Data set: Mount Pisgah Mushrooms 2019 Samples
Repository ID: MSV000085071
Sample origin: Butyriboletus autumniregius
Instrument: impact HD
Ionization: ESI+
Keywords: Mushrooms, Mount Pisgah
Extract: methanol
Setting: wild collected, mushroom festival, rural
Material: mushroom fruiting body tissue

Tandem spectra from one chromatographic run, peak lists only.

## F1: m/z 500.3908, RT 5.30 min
strong (>30%): 500.3908 236.1331
medium (5-30%): 498.3760 482.3779 237.1362

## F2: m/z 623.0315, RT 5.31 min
strong (>30%): 623.0320 540.0032
medium (5-30%): 558.0146 541.0077 477.9837 475.9904 455.9841 415.9651 413.9724 393.9621 351.9525 290.9138
weak (<5%): 457.9764 395.9594 331.9419 125.9658

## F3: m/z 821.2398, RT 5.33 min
strong (>30%): 821.2399 704.1991 703.1960 310.0677 309.0637
medium (5-30%): 705.2012 586.1570 585.1505 311.0701 291.0521 91.0251
weak (<5%): 400.1167 399.1160 292.0547 215.0168

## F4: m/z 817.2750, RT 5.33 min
strong (>30%): 309.0641
medium (5-30%): 704.1996 703.1971 399.1154 310.0681 291.0526 91.0248

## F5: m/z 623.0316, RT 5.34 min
strong (>30%): 623.0309 540.0035
medium (5-30%): 558.0161 541.0079 477.9838 475.9891 455.9830 415.9652 413.9706 393.9626 351.9504 331.9409
weak (<5%): 478.9826 457.9793 353.9427 289.9312

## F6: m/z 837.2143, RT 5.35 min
strong (>30%): 837.2128
medium (5-30%): 720.1682 719.1646 507.3018 505.2960 501.1872 479.3128 473.2024 463.2703 437.2806
weak (<5%): 835.4559 439.1953 438.2904 291.1448 173.1117 165.0311

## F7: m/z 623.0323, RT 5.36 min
strong (>30%): 623.0323 558.0151 540.0046 477.9854
medium (5-30%): 541.0052 478.9797 475.9909 457.9813 455.9821 415.9664 413.9702 393.9632 351.9517 331.9410 329.9466 289.9288 269.9250
weak (<5%): 333.9387

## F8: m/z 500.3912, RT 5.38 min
strong (>30%): 500.3907 236.1332
medium (5-30%): 498.3741 483.3820 482.3802 237.1371 144.0784

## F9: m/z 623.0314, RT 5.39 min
strong (>30%): 623.0315 540.0037
medium (5-30%): 558.0148 541.0076 477.9850 475.9898 455.9819 415.9656 413.9688 393.9626 351.9495 331.9420
weak (<5%): 333.9407 290.9146

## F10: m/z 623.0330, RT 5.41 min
strong (>30%): 623.0314 540.0033
medium (5-30%): 558.0146 541.0065 477.9856 475.9887 457.9754 455.9805 415.9658 413.9701 393.9638 351.9502 331.9414 289.9294
weak (<5%): 373.9557 353.9471

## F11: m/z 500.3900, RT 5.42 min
strong (>30%): 500.3881 498.3751 236.1333
medium (5-30%): 480.3593 237.1357
weak (<5%): 481.3648 144.0776

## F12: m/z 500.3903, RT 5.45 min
strong (>30%): 500.3903 498.3754 236.1327
medium (5-30%): 482.3791 480.3620 237.1348 144.0781

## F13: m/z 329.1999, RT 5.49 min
strong (>30%): 187.0918
medium (5-30%): 269.1756 227.1253 213.1089 199.0923 188.0950 171.0595
weak (<5%): 172.0633 157.0420 145.0412

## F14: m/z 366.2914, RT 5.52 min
strong (>30%): 86.0305
medium (5-30%): 185.0787 109.0737 107.0579 105.0432 104.0430 95.0563 87.0337 87.0142 81.0380
weak (<5%): 148.9842 147.0951 123.0912

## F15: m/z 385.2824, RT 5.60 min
strong (>30%): 385.2843
medium (5-30%): 311.1593 309.1660
weak (<5%): 135.0896

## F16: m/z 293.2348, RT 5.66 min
strong (>30%): 109.0741 95.0564 81.0392
medium (5-30%): 173.1115 159.0962 149.1107 147.0944 145.0783 135.0925 133.0766 131.0615 123.0911 121.0750 107.0576 93.0406 91.0244 79.0241 67.0216

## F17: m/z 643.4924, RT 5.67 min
strong (>30%): 334.2333 333.2289
medium (5-30%): 641.3705 640.4147 474.3717 339.1877 331.2111 329.1915
weak (<5%): 358.2013 341.1879 335.1510 330.1703 315.1784 284.1603

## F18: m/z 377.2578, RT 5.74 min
strong (>30%): 377.2549
medium (5-30%): 337.1934 319.1786 148.9857
weak (<5%): 375.2065 338.1960

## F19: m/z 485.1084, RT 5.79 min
strong (>30%): 485.1076
medium (5-30%): 184.9609 133.0737
weak (<5%): 483.2475 277.1201 173.1100 102.0280

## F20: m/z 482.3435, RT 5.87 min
strong (>30%): 202.0888
medium (5-30%): 220.1024 203.0910 184.0766 142.0625 124.0489
weak (<5%): 97.9942

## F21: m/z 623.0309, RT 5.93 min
strong (>30%): 623.0308 540.0042 477.9845
medium (5-30%): 558.0149 541.0095 475.9894 455.9823 415.9659 413.9704 393.9642 351.9510 331.9447 289.9299
weak (<5%): 559.0143 478.9755 457.9794 373.9568 329.9476

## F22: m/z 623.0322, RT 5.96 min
strong (>30%): 623.0316 540.0041 477.9849
medium (5-30%): 558.0160 541.0056 475.9903 455.9830 415.9649 413.9702 393.9637 331.9434 289.9319
weak (<5%): 478.9842 457.9773 373.9554 351.9483

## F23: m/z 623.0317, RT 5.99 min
strong (>30%): 623.0311 540.0026
medium (5-30%): 558.0161 541.0046 477.9842 475.9895 455.9804 415.9659 413.9692 393.9630 351.9498 331.9421
weak (<5%): 478.9837 329.9488 289.9307 287.9376

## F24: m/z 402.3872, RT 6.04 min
strong (>30%): 402.3887 384.3728 366.3647 348.3516
medium (5-30%): 386.3848 385.3817 367.3710 355.3623 354.3651 349.3563 340.3430 339.3780 338.3658 337.3545 336.3526 109.0724 72.0151
weak (<5%): 95.0547

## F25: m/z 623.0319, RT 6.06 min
strong (>30%): 623.0330 540.0037 477.9862
medium (5-30%): 558.0132 541.0071 475.9881 457.9796 455.9828 415.9662 413.9661 393.9622 373.9563 351.9527 331.9435
weak (<5%): 395.9583 290.9170

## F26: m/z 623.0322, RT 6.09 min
strong (>30%): 623.0317 540.0034 477.9841
medium (5-30%): 558.0148 541.0080 475.9894 457.9788 455.9823 415.9660 413.9713 393.9635 353.9474 351.9517 331.9427 269.9242
weak (<5%): 395.9611 391.9688 289.9304

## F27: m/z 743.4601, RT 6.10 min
strong (>30%): 743.4587 599.5013
medium (5-30%): 741.5350 741.4474 600.5046 559.3108 315.0937 263.2242 184.0537
weak (<5%): 740.5261 601.5074 501.1914 462.2195 383.2216 306.2672 277.2016 244.1490 193.0906

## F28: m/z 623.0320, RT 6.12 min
strong (>30%): 623.0311 540.0032 477.9842
medium (5-30%): 558.0176 541.0045 475.9884 457.9789 455.9812 415.9668 413.9674 393.9607 353.9478 351.9496 331.9431 289.9305
weak (<5%): 395.9619 309.9445

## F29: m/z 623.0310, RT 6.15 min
strong (>30%): 623.0309 540.0048 477.9855
medium (5-30%): 558.0144 541.0037 475.9882 455.9834 415.9647 413.9713 393.9627 353.9446 351.9512 331.9431 289.9291
weak (<5%): 457.9774

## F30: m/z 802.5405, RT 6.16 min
strong (>30%): 802.5414 743.4670 620.4754 619.4698 184.0524 146.9585
medium (5-30%): 745.4761 744.4732 621.4815 598.4891 597.4914 86.0671
weak (<5%): 763.4410 746.4761 599.4955 161.1112
